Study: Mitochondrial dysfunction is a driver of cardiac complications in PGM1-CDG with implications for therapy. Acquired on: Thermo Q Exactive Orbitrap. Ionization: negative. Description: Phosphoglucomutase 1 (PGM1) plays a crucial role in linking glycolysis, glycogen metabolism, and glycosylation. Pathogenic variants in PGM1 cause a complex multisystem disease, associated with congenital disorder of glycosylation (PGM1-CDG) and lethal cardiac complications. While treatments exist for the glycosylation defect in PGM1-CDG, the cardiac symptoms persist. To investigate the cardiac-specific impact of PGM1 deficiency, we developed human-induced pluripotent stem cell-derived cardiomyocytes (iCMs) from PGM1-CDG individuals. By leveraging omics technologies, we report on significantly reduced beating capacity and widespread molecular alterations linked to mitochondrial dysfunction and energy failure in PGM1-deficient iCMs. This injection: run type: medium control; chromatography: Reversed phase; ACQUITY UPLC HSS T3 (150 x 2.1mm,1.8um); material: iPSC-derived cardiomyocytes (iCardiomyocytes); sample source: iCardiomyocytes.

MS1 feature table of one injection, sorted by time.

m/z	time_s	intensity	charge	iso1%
510.392	1534	7.7e5	-	-
266.212	1534	5.6e5	-	-
344.243	1535	1.1e7	1	18
142.124	1535	6.7e6	1	8
139.077	1535	2.1e6	1	9
284.132	1535	1.0e6	-	-
284.223	1535	7.4e6	1	18
337.285	1535	1.1e6	-	-
386.254	1535	6.0e5	-	-
343.259	1536	1.3e7	1	19
283.239	1536	3.3e6	1	16
198.150	1536	2.8e6	1	12
319.215	1536	5.9e5	-	-
194.119	1536	5.7e5	-	-
427.354	1536	5.0e5	-	-
339.228	1537	1.9e6	-	-
424.305	1537	3.9e5	-	-
342.300	1538	1.3e7	1	21
320.199	1538	4.4e5	-	-
73.030	1539	3.5e6	-	-
222.114	1540	7.4e5	-	-
340.231	1540	4.1e5	-	-
373.270	1541	4.4e5	-	-
211.134	1541	1.0e7	1	13
145.087	1541	1.7e6	-	-
127.113	1541	4.3e5	-	-
185.043	1542	4.3e5	-	-
183.139	1543	1.9e6	-	-
298.275	1544	1.2e6	-	-
282.171	1544	2.7e6	1	16
302.197	1544	2.0e6	-	-
338.197	1544	8.8e5	-	-
337.213	1545	4.3e5	-	-
201.150	1546	1.5e6	-	-
193.123	1546	6.0e5	-	-
243.124	1546	3.8e5	-	-
328.285	1546	1.1e7	1	21
196.171	1546	1.5e6	-	-
379.223	1547	4.5e5	-	-
351.228	1548	4.9e5	-	-
240.124	1548	6.5e5	-	-
327.228	1550	2.1e6	1	22
262.145	1550	6.5e5	-	-
223.020	1550	1.8e6	-	-
127.001	1550	1.7e6	-	-
286.202	1550	1.7e6	-	-
282.199	1551	4.1e5	-	-
371.254	1552	2.6e6	1	21
381.239	1552	5.0e5	-	-
393.239	1552	3.6e5	-	-
312.217	1552	2.7e6	1	19
469.329	1552	4.9e5	-	-
223.134	1553	3.7e5	-	-
252.197	1554	2.0e6	1	15
298.165	1554	1.4e6	-	-
155.108	1554	5.0e5	-	-
417.275	1554	3.7e5	-	-
359.254	1554	2.5e6	1	18
292.155	1554	1.7e6	1	16
264.197	1555	3.5e6	1	17
251.213	1555	1.2e6	1	17
354.191	1555	1.2e6	1	22
526.386	1555	5.3e5	-	-
102.056	1556	2.8e6	-	-
308.186	1556	1.4e6	-	-
445.187	1556	5.0e5	-	-
325.201	1556	1.2e6	1	19
357.239	1558	1.5e6	1	21
330.247	1558	5.9e5	-	-
240.059	1558	4.3e5	-	-
310.202	1558	1.1e7	-	-
252.160	1558	1.2e6	1	16
240.197	1558	8.6e5	-	-
223.028	1558	7.0e5	-	-
327.265	1558	6.2e5	-	-
248.165	1558	3.6e5	-	-
239.060	1559	2.6e6	-	-
228.160	1559	7.3e6	1	12
192.139	1559	3.7e6	1	14
329.244	1559	3.5e6	-	-
316.212	1559	1.5e6	1	20
415.317	1559	6.7e5	-	-
223.083	1559	6.3e5	-	-
311.205	1560	2.0e6	-	-
186.150	1560	9.0e5	-	-
267.208	1560	7.8e5	-	-
291.171	1560	4.0e5	-	-
392.205	1560	3.6e5	-	-
350.196	1560	4.0e5	-	-
335.233	1562	1.2e6	1	21
293.223	1562	6.7e5	-	-
469.365	1562	4.1e5	-	-
283.191	1562	3.9e5	-	-
368.207	1563	3.8e5	-	-
181.123	1563	1.0e6	-	-
357.210	1563	3.7e5	-	-
208.134	1564	5.7e6	1	13
401.338	1564	1.1e6	1	27
334.249	1565	6.8e6	1	20
281.223	1565	3.9e6	1	17
299.186	1565	1.1e6	-	-
384.238	1565	7.1e5	-	-
306.171	1565	3.7e5	-	-
292.191	1565	3.1e6	1	17
561.403	1565	8.0e5	1	34
366.301	1565	5.3e5	-	-
451.318	1566	4.2e5	-	-
243.160	1566	1.0e6	-	-
299.197	1567	4.8e5	-	-
327.192	1567	4.2e5	-	-
142.020	1568	1.2e6	-	-
372.202	1568	6.9e5	-	-
521.360	1568	4.2e5	-	-
354.228	1569	6.1e6	1	20
322.202	1569	9.5e5	-	-
187.134	1569	7.9e5	-	-
224.171	1569	4.7e5	-	-
237.137	1569	5.0e5	-	-
241.156	1570	7.1e5	-	-
328.212	1571	4.8e6	-	-
345.275	1571	1.5e6	-	-
393.348	1571	8.0e5	-	-
285.254	1571	4.7e5	-	-
283.103	1571	2.8e6	-	-
368.316	1571	8.0e5	1	26
281.187	1571	5.7e5	-	-
221.166	1571	4.3e5	-	-
279.171	1573	4.0e5	-	-
365.244	1573	2.6e6	1	25
395.255	1574	9.8e5	-	-
303.228	1574	6.6e5	-	-
382.223	1574	5.4e5	-	-
318.228	1574	7.6e5	-	-
399.250	1575	3.6e5	-	-
266.212	1576	5.6e6	1	16
140.108	1576	2.4e6	1	8
224.129	1576	1.5e6	1	14
493.365	1576	5.4e5	-	-
302.189	1576	4.6e5	-	-
326.233	1577	1.3e7	1	18
142.124	1577	5.0e6	-	-
296.132	1577	1.2e6	1	18
194.155	1577	1.1e6	-	-
525.391	1577	4.5e5	-	-
323.233	1577	3.2e6	-	-
256.192	1577	2.3e6	1	16
324.178	1577	1.1e6	-	-
509.396	1577	5.3e5	-	-
582.486	1577	4.2e5	-	-
416.022	1578	2.5e6	-	-
224.075	1578	6.9e5	-	-
279.207	1578	1.8e6	1	16
369.275	1578	6.8e5	-	-
143.127	1578	4.5e5	-	-
383.254	1579	5.3e6	1	21
250.145	1579	1.6e6	1	14
309.218	1579	1.4e6	1	18
223.145	1579	8.6e5	-	-
324.237	1579	6.4e5	-	-
236.105	1579	1.4e6	-	-
220.147	1579	6.0e5	-	-
205.123	1579	3.9e5	-	-
221.155	1580	1.0e6	-	-
315.192	1580	9.3e5	-	-
250.181	1581	1.4e6	-	-
375.178	1581	4.0e5	-	-
355.223	1582	9.2e5	-	-
254.176	1582	4.4e6	1	15
326.197	1582	1.7e6	1	20
370.223	1582	9.5e5	-	-
239.165	1582	8.0e5	-	-
372.238	1583	1.9e6	1	21
311.233	1583	8.4e5	-	-
174.114	1583	6.5e5	-	-
100.077	1584	8.2e5	-	-
309.254	1584	5.9e5	-	-
309.170	1584	5.2e5	-	-
363.228	1585	1.1e6	1	21
312.290	1585	8.7e6	1	18
319.215	1585	9.7e5	-	-
240.124	1585	4.4e5	-	-
392.244	1586	4.1e5	-	-
283.239	1586	4.4e6	1	15
369.239	1586	3.7e6	1	19
262.181	1588	1.3e6	-	-
116.929	1589	8.9e6	-	-
239.129	1589	3.1e6	1	15
395.328	1589	1.3e6	1	24
240.197	1589	8.4e5	-	-
195.139	1589	6.4e5	-	-
427.281	1589	9.1e5	-	-
253.144	1589	4.4e5	-	-
407.255	1590	6.0e5	-	-
254.212	1590	5.6e5	-	-
566.455	1591	7.3e5	1	38
377.244	1591	5.1e5	-	-
278.176	1592	2.7e6	1	22
371.254	1592	1.6e6	1	24
385.306	1592	1.1e6	1	24
375.278	1592	9.9e5	1	24
238.217	1592	8.1e5	-	-
412.270	1592	6.8e5	-	-
339.301	1592	7.8e6	1	22
401.338	1592	1.3e6	1	20
198.114	1592	1.1e6	-	-
510.392	1593	4.2e5	-	-
283.202	1593	3.9e5	-	-
227.176	1593	3.3e6	-	-
183.187	1593	2.7e6	1	13
181.171	1593	6.7e5	-	-
169.012	1593	5.4e5	-	-
509.360	1594	1.2e6	-	-
391.260	1594	4.3e5	-	-
320.199	1594	3.9e5	-	-
269.187	1595	9.2e6	1	15
236.129	1595	2.0e6	-	-
329.207	1595	1.5e6	1	15
496.339	1595	1.2e6	1	28
234.150	1595	1.1e6	-	-
318.183	1595	9.0e5	-	-
241.192	1595	7.2e5	-	-
305.163	1595	4.8e5	-	-
316.168	1595	4.7e5	-	-
228.180	1595	4.4e5	-	-
199.145	1596	8.9e6	1	11
216.160	1596	2.4e6	1	13
154.087	1596	1.3e6	-	-
251.152	1596	4.4e5	-	-
325.201	1597	1.7e6	1	23
313.249	1597	4.2e5	-	-
623.439	1597	4.0e5	-	-
282.199	1598	5.9e5	-	-
167.108	1598	4.6e5	-	-
316.249	1598	2.1e6	1	22
320.222	1598	1.1e6	1	19
366.228	1598	5.6e5	-	-
435.248	1598	4.8e5	-	-
494.397	1598	4.8e5	-	-
455.349	1598	3.8e5	-	-
702.517	1599	2.1e6	1	44
384.242	1599	1.0e6	-	-
356.243	1599	8.6e5	-	-
625.434	1599	4.7e5	-	-
276.160	1600	1.1e7	1	16
697.538	1600	3.1e6	1	44
575.418	1600	2.9e6	1	40
294.170	1600	2.4e6	1	16
480.217	1600	1.2e6	-	-
256.228	1600	1.2e6	-	-
629.465	1600	7.5e5	-	-
436.282	1600	7.3e5	-	-
232.170	1600	4.2e5	-	-
347.233	1600	6.2e5	-	-
176.144	1600	4.1e5	-	-
236.165	1601	1.0e6	-	-
349.262	1601	4.7e5	-	-
281.195	1602	7.4e6	-	-
259.137	1602	8.8e5	-	-
393.275	1602	7.0e5	-	-
309.170	1602	3.7e5	-	-
319.202	1602	5.0e5	-	-
373.270	1603	1.2e6	-	-
266.212	1604	7.8e6	1	17
384.242	1604	7.4e5	-	-
326.233	1605	1.0e7	1	20
493.365	1605	5.3e5	-	-
113.061	1605	4.1e5	-	-
300.217	1606	2.1e6	1	18
409.270	1607	1.0e6	1	22
380.244	1607	5.7e5	-	-
394.293	1607	3.8e5	-	-
281.223	1607	1.3e7	1	16
312.290	1607	1.2e7	1	20
306.207	1607	8.3e6	1	18
327.228	1607	1.3e6	1	19
169.048	1607	1.1e6	-	-
212.166	1608	1.2e7	1	13
256.192	1608	3.0e6	1	15
128.108	1608	2.6e6	-	-
317.199	1608	9.3e5	-	-
655.480	1608	5.0e5	1	49
423.322	1608	6.5e5	-	-
508.376	1608	5.8e5	-	-
340.248	1608	3.7e5	-	-
358.223	1609	3.0e6	1	20
299.205	1609	9.5e5	-	-
379.223	1609	5.1e5	-	-
234.135	1609	3.8e5	-	-
342.300	1609	4.7e6	1	21
227.165	1609	6.0e5	-	-
357.210	1609	4.2e5	-	-
334.178	1609	3.8e5	-	-
271.202	1609	3.8e5	-	-
260.186	1610	1.1e6	-	-
374.218	1610	9.2e5	1	26
200.166	1611	1.5e6	-	-
317.223	1611	3.9e5	-	-
313.213	1612	4.3e6	1	16
257.187	1612	7.9e5	-	-
373.234	1612	7.7e5	-	-
302.189	1612	5.4e5	-	-
454.373	1614	2.5e6	1	16
326.252	1614	6.5e5	-	-
511.376	1614	3.9e5	-	-
492.381	1614	3.7e5	-	-
393.348	1615	6.5e6	1	27
115.076	1615	1.8e6	-	-
301.205	1615	6.3e5	-	-
429.325	1615	6.0e5	-	-
100.934	1615	8.6e6	-	-
395.291	1616	4.5e6	1	22
325.249	1616	3.2e6	-	-
357.275	1616	1.2e6	1	23
371.247	1616	3.9e5	-	-
453.370	1616	9.0e6	-	-
290.197	1616	3.1e6	1	15
439.354	1616	8.8e5	1	30
413.302	1617	3.3e6	1	25
213.150	1617	5.0e5	-	-
321.254	1617	4.1e5	-	-
428.313	1617	3.9e5	-	-
362.233	1617	3.8e5	-	-
397.307	1617	2.4e6	1	22
337.285	1617	1.9e6	1	25
275.186	1617	1.8e6	1	15
295.238	1617	1.1e6	-	-
495.344	1617	4.8e5	-	-
125.097	1618	1.4e6	-	-
265.181	1618	1.2e6	1	17
125.061	1618	3.9e5	-	-
716.532	1619	8.9e5	1	46
174.230	1619	4.0e5	-	-
128.108	1621	2.8e6	-	-
368.258	1621	1.4e6	-	-
666.470	1621	6.3e5	1	40
425.265	1621	4.0e5	-	-
350.194	1621	3.6e5	-	-
735.527	1621	8.6e6	1	41
449.263	1621	4.1e6	1	24
467.186	1621	2.6e6	1	22
757.508	1621	1.1e6	1	58
650.475	1621	8.8e5	1	40
594.413	1621	8.6e5	1	31
636.460	1621	8.2e5	1	31
463.248	1621	6.5e5	-	-
652.491	1621	4.2e5	-	-
699.535	1621	3.8e5	-	-
633.496	1621	3.8e5	-	-
318.228	1621	3.7e5	-	-
677.485	1622	1.5e6	1	38
280.179	1623	6.1e5	-	-
249.149	1623	4.6e5	-	-
578.418	1623	4.5e5	-	-
403.237	1623	4.1e5	-	-
721.548	1623	3.9e5	-	-
309.218	1623	4.2e6	1	17
369.239	1623	2.9e6	1	23
332.270	1623	8.5e5	-	-
293.187	1624	2.0e6	1	16
717.516	1624	1.1e6	1	36
203.108	1624	4.0e5	-	-
315.228	1624	1.4e6	1	18
391.260	1624	4.5e5	-	-
305.208	1625	1.9e6	1	15
246.190	1625	9.5e5	-	-
663.470	1625	6.3e5	1	41
648.459	1625	5.6e5	1	41
157.123	1625	1.4e7	1	10
263.213	1625	1.9e6	-	-
220.134	1625	9.7e5	-	-
295.202	1626	5.3e6	1	18
331.223	1626	4.4e5	-	-
239.126	1626	4.3e5	-	-
169.087	1627	1.0e6	-	-
285.218	1627	7.5e5	-	-
245.187	1628	7.4e6	-	-
367.272	1628	9.2e5	-	-
297.190	1628	5.4e5	-	-
405.276	1628	3.7e5	-	-
339.264	1628	6.1e5	-	-
367.277	1628	3.6e5	-	-
399.286	1629	1.2e6	1	25
366.301	1629	1.1e6	1	30
395.328	1629	5.5e5	-	-
278.176	1630	7.7e6	1	18
480.345	1630	2.2e6	1	28
252.197	1630	1.2e6	-	-
237.137	1630	2.5e6	1	16
212.202	1631	7.8e5	-	-
326.294	1631	4.5e5	-	-
349.249	1631	1.3e7	1	23
168.103	1631	6.6e5	-	-
334.238	1632	7.4e6	1	19
408.309	1632	2.6e6	1	23
352.212	1632	5.2e5	-	-
354.228	1633	5.2e6	1	21
653.620	1633	1.6e6	1	43
447.134	1633	1.1e6	1	25
485.433	1633	7.6e5	-	-
422.294	1633	6.6e5	-	-
